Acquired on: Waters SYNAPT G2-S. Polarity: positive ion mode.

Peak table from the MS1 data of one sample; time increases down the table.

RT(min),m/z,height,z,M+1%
16.53,488.510,4.3e2,-,-
16.54,613.181,1.6e3,-,-
16.56,763.217,6.9e2,-,-
16.59,226.180,6.7e2,-,-
16.63,614.185,4.5e2,1,40
16.63,528.512,4.3e2,-,-
16.65,402.409,6.0e2,-,-
16.66,182.191,4.7e2,-,-
16.66,706.140,4.4e2,-,-
16.66,799.235,4.3e2,-,-
16.66,416.035,4.2e2,-,-
16.69,780.149,1.1e3,-,-
16.69,169.133,5.7e2,-,-
16.69,539.161,3.8e2,-,-
16.73,537.164,1.1e3,-,-
16.76,269.305,7.2e2,-,-
16.83,689.203,4.0e2,-,-
16.85,355.069,1.8e3,-,-
16.86,688.209,4.0e2,-,-
16.86,422.470,3.8e2,-,-
16.88,209.153,4.2e2,-,-
16.88,416.035,4.1e2,-,-
16.90,357.067,4.7e2,-,-
16.92,221.084,3.8e2,-,-
16.93,503.104,4.5e2,-,-
16.96,836.235,1.1e3,1,28
16.96,782.152,4.8e2,-,-
16.96,429.090,4.7e2,-,-
16.96,376.356,3.8e2,-,-
16.98,537.164,1.2e3,-,-
17.08,538.162,8.8e2,-,-
17.08,230.247,7.9e2,-,-
17.08,194.154,5.9e2,-,-
17.10,366.408,4.3e2,-,-
17.12,266.999,3.9e2,-,-
17.13,429.086,5.8e2,-,-
17.13,209.171,4.2e2,-,-
17.13,389.395,4.1e2,-,-
17.17,632.111,6.0e2,-,-
17.17,401.216,5.1e2,-,-
